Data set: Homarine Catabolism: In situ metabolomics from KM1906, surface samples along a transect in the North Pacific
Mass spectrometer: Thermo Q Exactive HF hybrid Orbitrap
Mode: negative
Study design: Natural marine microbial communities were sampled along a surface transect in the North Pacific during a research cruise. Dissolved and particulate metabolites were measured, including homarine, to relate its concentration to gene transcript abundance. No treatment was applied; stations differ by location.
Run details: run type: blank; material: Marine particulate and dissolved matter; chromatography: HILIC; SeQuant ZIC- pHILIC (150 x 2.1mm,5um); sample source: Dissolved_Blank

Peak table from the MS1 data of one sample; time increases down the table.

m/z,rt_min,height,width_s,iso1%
148.051,4.67,1.6e5,6,-
111.055,4.67,1.4e5,15,-
95.024,4.67,1.1e5,5,-
111.019,4.67,1.0e5,94,-
99.019,4.67,8.1e4,17,-
61.036,4.67,7.9e4,22,-
91.980,4.67,5.8e4,14,-
144.045,4.69,1.5e5,42,-
163.062,4.69,9.3e4,9,-
132.056,4.70,3.1e5,6,-
212.876,4.70,1.9e5,10,-
211.278,4.70,1.9e5,10,-
227.202,4.70,8.6e4,45,-
169.098,4.73,5.9e4,5,-
257.936,4.75,1.2e5,7,-
126.904,4.77,2.2e5,14,-
143.070,4.77,6.5e4,14,-
284.268,4.80,1.1e5,57,-
212.017,4.84,1.6e5,42,-
124.055,4.84,4.5e4,14,-
122.071,4.86,7.8e4,64,-
212.240,4.87,1.8e5,29,-
61.861,4.87,1.1e5,9,-
227.202,4.87,9.9e4,6,-
227.111,4.90,1.7e5,11,-
62.022,4.95,7.4e4,6,-
124.983,4.96,2.8e5,19,-
339.927,4.96,2.6e5,7,-
293.761,4.96,8.1e4,7,-
91.029,4.98,2.3e5,4,-
68.013,4.98,1.6e5,4,-
212.235,5.00,3.0e5,13,-
86.024,5.00,2.0e5,6,-
161.913,5.00,1.8e5,18,-
132.056,5.00,1.7e5,6,-
250.892,5.00,1.3e5,13,-
316.921,5.01,1.3e5,27,-
249.893,5.03,1.7e5,20,-
231.943,5.04,2.1e5,18,-
227.106,5.04,1.9e5,26,-
417.904,5.04,1.3e5,22,-
248.894,5.06,1.8e5,21,-
61.861,5.06,1.3e5,6,-
209.949,5.07,2.1e5,27,-
251.890,5.07,1.4e5,13,-
188.035,5.07,1.0e5,17,-
273.076,5.09,2.5e5,24,-
135.035,5.09,1.0e5,9,-
284.268,5.13,1.3e5,18,-
336.327,5.15,1.5e5,88,-
146.097,5.15,8.1e4,31,-
154.014,5.16,1.0e5,27,-
129.091,5.18,1.9e5,19,-
227.109,5.20,9.3e4,6,-
135.097,5.21,9.1e4,16,-
101.980,5.21,5.8e4,10,-
180.090,5.23,2.4e5,17,-
221.154,5.23,6.9e4,6,-
313.931,5.26,2.6e5,23,-
180.094,5.27,3.0e5,33,-
283.630,5.27,7.6e4,20,-
236.953,5.29,9.3e4,19,-
88.003,5.29,6.8e4,6,-
91.029,5.30,2.9e5,4,-
178.081,5.30,1.7e5,28,-
136.051,5.30,1.3e5,5,-
168.049,5.30,7.1e4,16,-
163.062,5.30,6.6e4,5,-
129.060,5.32,6.5e4,6,-
137.035,5.33,5.4e4,4,-
257.936,5.35,7.1e4,7,-
91.039,5.35,6.6e4,20,-
215.082,5.36,7.0e4,5,-
63.961,5.39,7.8e4,18,-
123.962,5.39,4.7e4,16,-
93.017,5.42,6.6e4,18,-
171.102,5.44,4.5e4,4,-
145.051,5.46,1.4e5,7,-
105.045,5.46,1.2e5,15,-
337.907,5.46,9.6e4,64,-
148.051,5.46,9.3e4,15,-
114.019,5.46,6.6e4,16,-
169.123,5.46,6.3e4,11,-
93.020,5.47,1.1e5,7,-
85.028,5.50,2.4e5,149,-
212.235,5.50,2.1e5,10,-
160.040,5.50,7.3e4,5,-
212.875,5.52,1.6e5,6,-
169.098,5.53,7.8e4,34,-
212.017,5.55,1.7e5,25,-
206.163,5.55,1.0e5,60,-
107.024,5.55,5.5e4,8,-
100.039,5.56,5.6e4,7,-
132.056,5.58,2.5e5,5,-
92.024,5.58,2.0e5,5,-
123.055,5.58,1.9e5,5,-
82.029,5.58,1.8e5,9,-
65.997,5.58,1.5e5,17,-
107.043,5.58,1.3e5,7,-
68.013,5.58,1.3e5,11,-
